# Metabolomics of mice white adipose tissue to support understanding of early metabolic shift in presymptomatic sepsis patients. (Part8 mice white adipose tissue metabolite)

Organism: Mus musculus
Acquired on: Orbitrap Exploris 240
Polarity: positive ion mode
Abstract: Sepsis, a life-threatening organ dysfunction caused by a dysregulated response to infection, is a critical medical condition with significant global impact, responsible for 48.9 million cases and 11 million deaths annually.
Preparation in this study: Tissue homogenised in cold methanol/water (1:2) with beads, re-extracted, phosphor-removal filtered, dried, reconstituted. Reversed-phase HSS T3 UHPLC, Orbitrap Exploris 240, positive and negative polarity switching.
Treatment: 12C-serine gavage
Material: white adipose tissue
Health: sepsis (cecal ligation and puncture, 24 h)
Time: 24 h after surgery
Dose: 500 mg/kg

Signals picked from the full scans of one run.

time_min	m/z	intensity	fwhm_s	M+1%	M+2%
12.32	491.309	1.0e5	7	-	-
12.32	199.133	8.0e4	107	-	-
12.33	526.431	2.8e5	8	27	-
12.33	495.224	8.6e4	53	-	-
12.33	131.070	8.3e4	82	-	-
12.33	601.374	6.5e4	13	-	-
12.33	183.174	6.1e4	18	-	-
12.34	422.348	9.8e4	16	-	-
12.34	309.240	9.6e4	17	-	-
12.34	241.143	5.9e4	3	-	-
12.35	103.075	7.5e4	68	-	-
12.35	287.258	6.7e4	10	-	-
12.35	804.490	5.8e4	9	-	-
12.37	549.507	8.8e4	9	-	-
12.37	744.455	8.8e4	9	-	-
12.37	716.437	8.2e4	5	-	-
12.37	297.242	7.7e4	67	-	-
12.37	185.154	6.6e4	33	-	-
12.37	543.842	6.4e4	12	-	-
12.37	237.148	5.7e4	6	-	-
12.37	148.973	5.4e4	8	-	-
12.37	265.179	5.1e4	3	-	-
12.38	482.405	2.4e5	9	32	-
12.38	177.112	6.1e4	5	-	-
12.38	285.206	5.7e4	3	-	-
12.39	598.452	2.3e5	8	30	-
12.39	267.268	7.9e4	10	-	-
12.39	532.710	7.0e4	30	-	-
12.39	85.101	6.8e4	12	-	-
12.39	206.988	6.5e4	10	-	-
12.39	192.008	6.2e4	12	-	-
12.39	361.222	5.7e4	13	-	-
12.39	313.178	5.4e4	9	-	-
12.40	385.379	1.8e5	7	33	-
12.40	253.946	6.3e4	22	-	-
12.40	691.350	6.2e4	14	-	-
12.40	215.126	6.1e4	14	-	-
12.40	422.311	6.1e4	13	-	-
12.41	139.075	7.8e4	54	-	-
12.41	225.185	5.7e4	16	-	-
